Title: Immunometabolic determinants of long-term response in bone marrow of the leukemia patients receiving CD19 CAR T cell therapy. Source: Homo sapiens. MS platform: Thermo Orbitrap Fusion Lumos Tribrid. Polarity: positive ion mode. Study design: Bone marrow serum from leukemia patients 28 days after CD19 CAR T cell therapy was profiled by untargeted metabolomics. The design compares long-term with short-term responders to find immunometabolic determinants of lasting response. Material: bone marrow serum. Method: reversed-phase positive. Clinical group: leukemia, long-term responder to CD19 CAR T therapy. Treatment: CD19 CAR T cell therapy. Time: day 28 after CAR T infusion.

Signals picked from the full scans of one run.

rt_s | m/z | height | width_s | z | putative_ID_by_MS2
61 | 760.822 | 2.5e7 | 2 | - |
61 | 828.809 | 2.0e7 | 2 | - |
61 | 896.796 | 1.4e7 | 2 | - |
61 | 697.849 | 1.1e7 | 2 | - |
61 | 731.843 | 9.7e6 | 2 | - |
61 | 629.862 | 9.7e6 | 2 | - |
61 | 765.837 | 8.8e6 | 2 | - |
61 | 663.856 | 8.7e6 | 2 | - |
61 | 964.783 | 8.6e6 | 2 | - |
61 | 799.830 | 8.2e6 | 2 | - |
61 | 833.824 | 7.5e6 | 2 | 1 |
61 | 867.817 | 6.8e6 | 2 | - |
61 | 901.811 | 6.7e6 | 2 | - |
61 | 935.805 | 5.7e6 | 2 | - |
61 | 216.923 | 4.9e7 | 2 | - |
61 | 175.119 | 3.8e7 | 3 | 1 | Arginine, C6H14N4O2 [M+H]+
61 | 420.885 | 3.6e7 | 2 | - |
61 | 488.873 | 3.0e7 | 2 | - |
61 | 624.847 | 2.9e7 | 2 | - |
61 | 556.860 | 2.9e7 | 2 | - |
61 | 352.898 | 2.2e7 | 2 | - |
61 | 219.083 | 6.9e6 | 3 | - |
61 | 197.101 | 5.9e6 | 3 | - |
62 | 150.014 | 5.9e6 | 2 | - |
62 | 156.077 | 4.7e6 | 8 | - |
62 | 134.019 | 4.4e6 | 2 | - |
62 | 147.076 | 5.9e7 | 2 | 1 | Glutamine, C5H10N2O3 [M+H]+
62 | 130.050 | 4.7e7 | 2 | 1 |
62 | 191.040 | 3.9e7 | 2 | - |
62 | 169.058 | 2.7e7 | 2 | 1 |
62 | 256.821 | 9.1e6 | 2 | - |
63 | 164.029 | 7.6e6 | 2 | - |
64 | 162.112 | 1.6e8 | 2 | 1 | C7H16NO3+
64 | 120.065 | 4.8e6 | 3 | - |
64 | 203.052 | 2.2e8 | 3 | 1 |
64 | 114.066 | 2.4e7 | 2 | 1 |
64 | 383.115 | 1.7e7 | 3 | 1 |
64 | 258.110 | 1.7e7 | 3 | 1 | C8H21NO6P+
64 | 261.011 | 5.7e6 | 4 | 1 |
65 | 280.092 | 6.1e6 | 3 | 1 | Glycero-3-phosphocholine, C8H20NO6P [M+Na]+
66 | 118.086 | 9.9e7 | 4 | 1 |
66 | 119.089 | 5.6e6 | 4 | 1 |
66 | 140.068 | 5.0e6 | 2 | - |
67 | 132.077 | 6.5e6 | 3 | 1 | Creatine, C4H9N3O2 [M+H]+
67 | 129.066 | 5.3e6 | 3 | 1 |
68 | 146.117 | 7.2e6 | 2 | 1 | C7H16NO2+
68 | 138.055 | 4.5e6 | 2 | 1 | C7H8NO2+
69 | 116.071 | 1.2e8 | 3 | 1 | C5H10NO2+
69 | 117.074 | 6.3e6 | 3 | 1 |
69 | 138.053 | 4.9e6 | 2 | 1 |
71 | 187.058 | 1.3e7 | 3 | 1 | C6H12NaO5+
73 | 144.102 | 1.2e8 | 3 | 1 | C7H14NO2+
73 | 371.101 | 1.6e7 | 28 | 1 |
76 | 146.081 | 1.7e7 | 2 | 1 |
76 | 337.015 | 1.2e7 | 9 | 1 |
76 | 358.997 | 8.0e6 | 8 | 1 |
79 | 160.133 | 9.3e6 | 4 | 1 | C8H18NO2+
79 | 355.070 | 5.2e6 | 24 | - |
82 | 126.136 | 8.2e8 | 3 | 1 |
82 | 127.139 | 4.8e7 | 3 | 1 |
82 | 148.118 | 7.5e6 | 4 | 1 |
82 | 484.126 | 4.9e6 | 4 | 1 |
83 | 125.131 | 1.5e7 | 4 | - |
83 | 126.137 | 6.6e8 | 2 | 1 |
84 | 118.086 | 7.8e7 | 4 | 1 |
86 | 371.020 | 5.5e6 | 7 | 1 |
87 | 130.086 | 1.3e7 | 2 | - | C6H12NO2+
87 | 156.077 | 1.6e7 | 2 | 1 | C6H10N3O2+
88 | 126.137 | 3.0e7 | 2 | 1 |
89 | 204.123 | 8.8e6 | 3 | 1 | C9H18NO4+
89 | 169.036 | 3.5e8 | 2 | 1 |
89 | 337.064 | 1.0e7 | 2 | 1 | C10H9N8O6+
89 | 157.097 | 5.4e6 | 2 | 1 | C7H13N2O2+
89 | 170.032 | 5.3e6 | 2 | - |
89 | 191.018 | 4.8e6 | 2 | 1 |
90 | 150.058 | 8.5e7 | 2 | 1 | Methionine, C5H11NO2S [M+H]+
90 | 130.086 | 3.2e7 | 2 | 1 | C6H12NO2+
90 | 133.032 | 2.7e7 | 2 | 1 | C5H9O2S+
90 | 137.046 | 2.6e7 | 3 | 1 |
90 | 123.055 | 4.8e6 | 2 | - | C6H7N2O+
90 | 158.118 | 4.4e6 | 2 | - | C8H16NO2+
91 | 146.027 | 1.1e7 | 2 | 1 | C5H8NO2S+
91 | 315.019 | 1.3e7 | 3 | 1 |
91 | 170.977 | 6.6e6 | 4 | 1 |
94 | 202.180 | 1.4e7 | 3 | 1 | 4-Hydroxy-1-(2-hydroxyethyl)-2,2,6,6-tetramethylpiperidine, C11H23NO2 [M+H]+
95 | 219.041 | 2.3e7 | 6 | - |
96 | 287.651 | 1.2e7 | 3 | 2 |
96 | 278.646 | 6.7e6 | 3 | 2 |
96 | 214.086 | 7.2e6 | 6 | 1 |
97 | 215.016 | 6.1e6 | 5 | 1 |
100 | 182.081 | 3.1e8 | 2 | 1 | Tyrosine, C9H11NO3 [M+H]+
100 | 165.055 | 8.3e7 | 2 | 1 | C9H9O3+
100 | 136.076 | 8.1e7 | 2 | 1 | C8H10NO+
100 | 123.044 | 3.2e7 | 2 | 1 |
100 | 147.044 | 1.8e7 | 2 | 1 | C9H7O2+
100 | 119.049 | 1.7e7 | 2 | 1 | C8H7O+
100 | 130.050 | 1.3e7 | 3 | 1 |
108 | 307.038 | 1.4e7 | 3 | 1 |
108 | 283.058 | 4.4e6 | 3 | 1 |
113 | 132.102 | 4.8e7 | 3 | 1 |
125 | 132.102 | 1.5e8 | 5 | 1 | C6H14NO2+
125 | 133.105 | 9.7e6 | 5 | 1 |
149 | 153.066 | 6.7e6 | 6 | 1 | C7H9N2O2+
176 | 116.966 | 5.4e6 | 2 | - |
192 | 371.101 | 1.5e7 | 29 | - |
203 | 116.966 | 6.3e6 | 29 | - |
206 | 355.070 | 4.7e6 | 13 | 1 |
213 | 116.966 | 5.7e6 | 2 | - |
214 | 116.966 | 6.1e6 | 2 | - |
222 | 116.966 | 6.1e6 | 2 | - |
235 | 116.966 | 6.0e6 | 3 | - |
237 | 116.966 | 7.4e6 | 4 | - |
244 | 120.081 | 1.6e7 | 4 | - |
246 | 121.084 | 2.7e7 | 3 | - |
252 | 167.090 | 2.4e8 | 6 | 1 |
252 | 166.086 | 2.0e8 | 7 | - |
252 | 121.084 | 1.3e8 | 6 | 1 |
252 | 120.081 | 1.1e8 | 7 | - |
252 | 122.087 | 9.8e6 | 6 | 1 |
256 | 116.966 | 7.8e6 | 12 | - |
256 | 121.084 | 2.6e7 | 2 | - |
264 | 371.101 | 2.2e7 | 73 | 1 |
264 | 355.070 | 6.5e6 | 48 | 1 |
275 | 116.966 | 9.0e6 | 17 | - |
284 | 116.966 | 8.5e6 | 10 | - |
290 | 116.966 | 7.1e6 | 14 | - |
303 | 139.982 | 3.0e7 | 251 | 1 |
303 | 158.961 | 6.0e6 | 331 | - |
313 | 573.273 | 6.4e6 | 2 | - |
313 | 477.895 | 6.2e6 | 2 | 3 |
313 | 573.473 | 4.5e6 | 2 | - |
315 | 167.977 | 4.5e6 | 248 | - |
323 | 122.096 | 5.4e6 | 8 | 1 |
334 | 181.072 | 6.7e6 | 2 | 1 | Theobromine, C7H8N4O2 [M+H]+
343 | 243.183 | 5.4e6 | 2 | 2 |
343 | 195.123 | 5.0e6 | 14 | 1 |
345 | 132.081 | 8.0e6 | 3 | 1 | C9H10N+
345 | 944.358 | 5.1e6 | 3 | 1 |
346 | 188.071 | 4.6e8 | 2 | 1 |
346 | 205.097 | 2.9e8 | 2 | 1 |
346 | 146.060 | 3.5e7 | 2 | 1 | C9H8NO+
346 | 144.081 | 2.3e7 | 2 | 1 | C10H10N+
346 | 118.065 | 1.9e7 | 2 | 1 | C8H8N+
346 | 159.092 | 1.5e7 | 2 | 1 |
346 | 170.060 | 9.4e6 | 2 | 1 |
346 | 409.187 | 7.6e6 | 2 | 1 | C22H25N4O4+
346 | 143.073 | 5.4e6 | 2 | 1 |
346 | 130.065 | 5.1e6 | 3 | 1 |
348 | 185.129 | 8.4e6 | 2 | 1 |
351 | 181.072 | 4.4e7 | 3 | 1 |
363 | 453.246 | 7.4e7 | 3 | 2 |
368 | 114.091 | 1.4e7 | 3 | 1 |
369 | 316.212 | 1.0e7 | 2 | 1 | C16H30NO5+
369 | 130.159 | 8.2e6 | 7 | 1 |
369 | 162.998 | 4.5e6 | 53 | - |
369 | 190.993 | 5.8e6 | 122 | - |
375 | 572.712 | 2.4e7 | 3 | 1 |
375 | 572.912 | 2.0e7 | 3 | 1 |
375 | 572.512 | 1.5e7 | 3 | 1 |
375 | 573.113 | 1.2e7 | 3 | - |
375 | 715.638 | 1.2e7 | 3 | 2 |
375 | 715.888 | 1.0e7 | 3 | 1 |
375 | 573.313 | 6.6e6 | 3 | - |
375 | 715.387 | 6.5e6 | 3 | 1 |
376 | 704.158 | 1.9e7 | 3 | 1 |
376 | 703.958 | 1.8e7 | 3 | 1 |
376 | 704.359 | 1.6e7 | 3 | - |
376 | 879.945 | 1.2e7 | 3 | 1 |
376 | 879.695 | 1.2e7 | 3 | 2 |
376 | 703.757 | 1.1e7 | 3 | 1 |
376 | 704.559 | 9.2e6 | 3 | - |
376 | 879.444 | 6.3e6 | 3 | - |
376 | 880.446 | 6.2e6 | 3 | - |
377 | 195.088 | 8.7e7 | 3 | 1 |
378 | 539.270 | 1.5e7 | 2 | 2 |
380 | 603.791 | 4.5e8 | 2 | 2 |
380 | 614.781 | 1.3e7 | 2 | 2 |
380 | 634.755 | 1.0e7 | 2 | 2 |
380 | 423.506 | 7.1e6 | 2 | 3 |
380 | 162.998 | 5.7e6 | 6 | - |
380 | 1206.573 | 5.1e6 | 2 | 1 |
380 | 415.512 | 4.4e6 | 2 | 3 |
380 | 675.818 | 6.6e7 | 2 | 2 |
380 | 632.302 | 2.9e7 | 3 | 2 |
381 | 510.759 | 1.2e8 | 2 | 2 |
381 | 768.849 | 1.2e7 | 3 | 2 |
381 | 1020.509 | 6.9e6 | 3 | 1 |
384 | 539.270 | 5.0e6 | 2 | 2 |
384 | 733.331 | 6.1e8 | 2 | 2 |
384 | 489.223 | 2.3e7 | 2 | 3 |
384 | 744.321 | 1.7e7 | 2 | 2 |
384 | 501.872 | 9.5e6 | 2 | 3 |
384 | 755.289 | 9.3e6 | 2 | 2 |
384 | 503.862 | 8.1e6 | 2 | 3 |
384 | 506.861 | 6.3e6 | 2 | 3 |
384 | 178.288 | 6.2e6 | 2 | - |
384 | 752.304 | 5.4e6 | 2 | 2 |
384 | 759.787 | 4.8e6 | 2 | 2 |
385 | 235.181 | 6.5e8 | 3 | 1 | C14H23N2O+
385 | 236.178 | 4.8e6 | 2 | - |
386 | 265.118 | 7.9e6 | 2 | 1 | Phenylacetylglutamine, C13H16N2O4 [M+H]+
390 | 808.833 | 8.2e7 | 2 | 2 |
390 | 539.558 | 8.5e6 | 2 | 3 |
392 | 773.314 | 1.4e7 | 3 | 2 |
395 | 759.844 | 5.7e6 | 2 | 2 |
395 | 702.511 | 1.3e7 | 2 | 1 |
395 | 702.345 | 1.1e7 | 2 | 3 |
395 | 842.812 | 9.5e6 | 2 | - |
395 | 702.846 | 7.9e6 | 2 | - |
395 | 843.012 | 7.3e6 | 2 | - |
395 | 842.612 | 6.4e6 | 2 | 1 |
395 | 843.213 | 4.4e6 | 2 | - |
400 | 313.155 | 5.0e7 | 2 | 1 | C18H20N2O3 [M+H]+
402 | 264.159 | 1.0e7 | 10 | 1 | C15H22NO3+
402 | 240.181 | 8.1e6 | 2 | 1 | C10H26NO5+
402 | 1050.473 | 6.9e6 | 2 | 1 |
404 | 565.225 | 5.9e6 | 2 | 2 |
404 | 822.827 | 5.1e6 | 2 | - |
404 | 822.684 | 4.6e6 | 2 | - |
405 | 655.281 | 1.5e7 | 2 | 2 |
405 | 864.409 | 5.7e6 | 2 | 1 |
409 | 971.373 | 6.9e6 | 3 | 1 |
410 | 742.304 | 5.8e6 | 2 | 1 |
414 | 857.331 | 6.4e6 | 2 | 1 |
423 | 663.268 | 1.5e7 | 3 | 2 |
423 | 1325.526 | 5.2e6 | 2 | 1 |
426 | 698.787 | 1.7e8 | 2 | 2 |
426 | 1396.563 | 1.9e7 | 2 | 1 |
426 | 717.760 | 1.3e7 | 2 | 2 |
426 | 709.776 | 1.2e7 | 2 | 2 |
426 | 725.242 | 9.0e6 | 2 | 2 |
426 | 729.750 | 4.7e6 | 2 | 2 |
430 | 824.323 | 6.3e6 | 2 | - |
430 | 824.251 | 5.2e6 | 3 | - |
430 | 824.394 | 4.5e6 | 3 | - |
433 | 619.752 | 4.5e7 | 2 | 2 |
433 | 1238.494 | 2.2e7 | 2 | 1 |
433 | 638.725 | 6.2e6 | 3 | 2 |
435 | 186.222 | 6.1e7 | 3 | 1 | Tributylamine, C12H27N [M+H]+
440 | 202.217 | 5.9e6 | 3 | 1 |
443 | 163.133 | 5.0e6 | 3 | - |
452 | 829.822 | 1.4e7 | 4 | - |
452 | 829.697 | 1.2e7 | 4 | - |
452 | 737.731 | 1.1e7 | 4 | - |
452 | 737.620 | 1.1e7 | 3 | - |
452 | 829.571 | 1.1e7 | 4 | 2 |
452 | 829.947 | 1.0e7 | 4 | - |
452 | 948.224 | 9.9e6 | 3 | - |
452 | 737.509 | 7.8e6 | 3 | 3 |
452 | 948.080 | 7.6e6 | 4 | - |
452 | 737.954 | 6.6e6 | 3 | - |
452 | 948.367 | 6.2e6 | 4 | - |
452 | 829.446 | 6.1e6 | 4 | - |
452 | 664.059 | 5.5e6 | 3 | - |
452 | 947.937 | 5.4e6 | 3 | - |
452 | 663.959 | 5.2e6 | 3 | - |
453 | 1178.438 | 1.3e7 | 3 | 1 |
453 | 1178.689 | 1.3e7 | 3 | - |
453 | 1178.564 | 1.2e7 | 3 | - |
453 | 1178.313 | 8.5e6 | 3 | 2 |
453 | 1047.613 | 7.8e6 | 3 | - |
453 | 1178.939 | 6.8e6 | 3 | - |
453 | 1178.187 | 5.2e6 | 2 | 1 |
453 | 1346.642 | 5.1e6 | 3 | - |
453 | 1179.065 | 4.9e6 | 3 | - |
453 | 1047.503 | 4.8e6 | 3 | 3 |
453 | 1346.929 | 4.5e6 | 3 | - |
453 | 1346.786 | 4.4e6 | 3 | - |
453 | 1047.947 | 6.4e6 | 3 | - |
454 | 1214.951 | 1.9e7 | 2 | - |
454 | 1215.077 | 1.7e7 | 2 | - |
454 | 1214.700 | 1.5e7 | 2 | 2 |
454 | 1214.826 | 1.5e7 | 3 | 2 |
454 | 1080.069 | 8.6e6 | 2 | - |
454 | 1215.453 | 7.3e6 | 2 | - |
454 | 1214.574 | 6.8e6 | 3 | 1 |
454 | 1079.958 | 6.8e6 | 2 | - |
454 | 1388.227 | 6.3e6 | 2 | 1 |
454 | 1080.292 | 5.4e6 | 3 | - |
454 | 1388.371 | 5.1e6 | 3 | - |
454 | 1079.846 | 5.0e6 | 2 | 3 |
454 | 1388.085 | 4.9e6 | 2 | 1 |
454 | 1388.513 | 4.4e6 | 3 | - |
467 | 1274.634 | 6.8e6 | 3 | - |
467 | 1274.491 | 6.8e6 | 3 | - |
467 | 1115.181 | 6.5e6 | 2 | - |
467 | 1274.348 | 6.2e6 | 3 | - |
467 | 1274.205 | 5.7e6 | 3 | 1 |
467 | 1274.778 | 5.4e6 | 3 | - |
467 | 1115.306 | 5.2e6 | 3 | - |
469 | 246.243 | 4.8e6 | 2 | - | C14H32NO2+
470 | 1104.188 | 7.7e6 | 3 | - |
470 | 1104.314 | 7.4e6 | 3 | - |
470 | 1103.938 | 5.1e6 | 6 | 2 |
471 | 1104.063 | 4.5e6 | 6 | 2 |
471 | 585.271 | 5.2e7 | 2 | 1 |
472 | 1109.313 | 6.6e6 | 4 | - |
472 | 1109.062 | 5.8e6 | 4 | 2 |
472 | 1109.187 | 6.0e6 | 3 | - |
472 | 986.170 | 5.5e6 | 3 | - |
472 | 986.056 | 5.0e6 | 3 | - |
473 | 1259.354 | 4.5e7 | 3 | 1 |
473 | 1259.783 | 3.4e7 | 3 | - |
473 | 1259.927 | 2.2e7 | 3 | - |
473 | 1469.078 | 8.3e6 | 2 | - |
473 | 178.287 | 7.1e6 | 5 | - |
473 | 1085.678 | 6.3e6 | 3 | - |
473 | 1469.578 | 5.7e6 | 2 | - |
473 | 1468.911 | 5.6e6 | 3 | 2 |
473 | 882.051 | 5.5e6 | 3 | - |
473 | 1107.060 | 5.2e6 | 3 | 2 |
473 | 1102.186 | 9.5e7 | 3 | 1 |
473 | 1102.061 | 8.6e7 | 3 | 1 |
473 | 1101.936 | 7.6e7 | 3 | 2 |
473 | 1102.562 | 5.1e7 | 3 | - |
473 | 979.722 | 4.7e7 | 3 | - |
473 | 1101.810 | 4.5e7 | 3 | 2 |
473 | 1259.641 | 3.9e7 | 3 | - |
473 | 1259.497 | 3.7e7 | 3 | - |
473 | 980.056 | 3.4e7 | 3 | - |
473 | 1102.687 | 3.4e7 | 3 | - |
473 | 979.611 | 3.3e7 | 3 | 3 |
473 | 1259.211 | 3.2e7 | 3 | 1 |
473 | 1086.179 | 3.2e7 | 3 | - |
473 | 1086.054 | 3.0e7 | 3 | - |
473 | 1085.929 | 2.3e7 | 3 | 2 |
473 | 979.499 | 2.2e7 | 3 | 3 |
473 | 1086.556 | 1.7e7 | 3 | - |
473 | 1101.685 | 1.6e7 | 3 | - |
473 | 1259.068 | 1.6e7 | 3 | 1 |
473 | 1085.804 | 1.5e7 | 3 | 2 |
473 | 1241.204 | 1.3e7 | 3 | - |
473 | 1241.061 | 1.2e7 | 3 | - |
473 | 965.382 | 1.2e7 | 3 | 3 |
473 | 1086.681 | 1.0e7 | 3 | - |
473 | 178.290 | 1.0e7 | 5 | - |
473 | 980.390 | 9.7e6 | 3 | - |
473 | 1258.925 | 9.7e6 | 3 | - |
473 | 1241.490 | 9.5e6 | 3 | - |
473 | 979.388 | 8.5e6 | 3 | - |
473 | 1107.189 | 8.3e6 | 3 | - |
473 | 881.950 | 8.2e6 | 3 | - |
473 | 1107.313 | 8.2e6 | 3 | - |
473 | 1101.558 | 7.0e6 | 2 | - |
473 | 965.827 | 6.9e6 | 4 | - |
473 | 1469.245 | 6.7e6 | 3 | - |
473 | 881.850 | 6.7e6 | 3 | - |
473 | 1240.773 | 6.3e6 | 3 | 1 |
473 | 1469.746 | 5.2e6 | 3 | - |
473 | 984.280 | 4.9e6 | 4 | 3 |
474 | 965.493 | 1.3e7 | 3 | - |
474 | 1241.347 | 1.2e7 | 3 | - |
474 | 1240.916 | 1.0e7 | 3 | - |
474 | 965.940 | 9.7e6 | 2 | - |
474 | 965.271 | 7.7e6 | 3 | - |
474 | 1106.938 | 5.9e6 | 3 | 2 |
478 | 1082.812 | 7.1e6 | 3 | 2 |
478 | 1083.063 | 6.9e6 | 3 | - |
478 | 1082.937 | 6.8e6 | 2 | - |
478 | 1237.499 | 4.6e6 | 3 | - |
484 | 1023.232 | 2.6e7 | 3 | 1 |
484 | 1159.596 | 2.5e7 | 2 | - |
484 | 1023.351 | 2.4e7 | 2 | 1 |
484 | 1023.292 | 2.2e7 | 4 | - |
484 | 1242.353 | 2.0e7 | 2 | 1 |
484 | 1087.248 | 2.0e7 | 3 | 1 |
484 | 1159.463 | 1.9e7 | 3 | 1 |
484 | 1242.497 | 1.7e7 | 3 | - |
484 | 966.611 | 1.6e7 | 3 | - |
484 | 1242.425 | 1.5e7 | 3 | - |
484 | 1023.116 | 1.5e7 | 3 | - |
484 | 1079.056 | 1.5e7 | 3 | - |
484 | 1242.569 | 1.4e7 | 3 | - |
484 | 1159.396 | 1.3e7 | 4 | 3 |
484 | 1151.062 | 1.3e7 | 2 | - |
484 | 966.498 | 1.3e7 | 3 | - |
484 | 1337.840 | 1.2e7 | 2 | - |
484 | 1023.056 | 1.2e7 | 3 | - |
484 | 1150.925 | 1.2e7 | 5 | - |
484 | 1242.137 | 1.2e7 | 3 | 2 |
484 | 1023.587 | 1.1e7 | 3 | - |
484 | 1086.935 | 1.1e7 | 2 | - |
484 | 1086.871 | 1.1e7 | 4 | 2 |
484 | 966.443 | 1.0e7 | 2 | - |
484 | 966.834 | 1.0e7 | 2 | - |
484 | 1087.498 | 8.9e6 | 5 | - |
484 | 959.442 | 8.2e6 | 3 | - |
484 | 1151.395 | 7.7e6 | 2 | - |
484 | 1023.647 | 7.3e6 | 2 | - |
484 | 1089.812 | 7.2e6 | 2 | - |
484 | 1015.583 | 7.1e6 | 5 | - |
484 | 1448.994 | 6.1e6 | 3 | 3 |
484 | 1025.646 | 5.9e6 | 2 | - |
484 | 966.331 | 5.8e6 | 4 | 3 |
484 | 1328.145 | 5.6e6 | 4 | - |
484 | 1449.244 | 5.3e6 | 3 | - |
484 | 1159.196 | 5.3e6 | 5 | - |
484 | 1023.706 | 5.1e6 | 5 | - |
484 | 915.843 | 5.1e6 | 5 | - |
484 | 1162.129 | 4.6e6 | 6 | - |
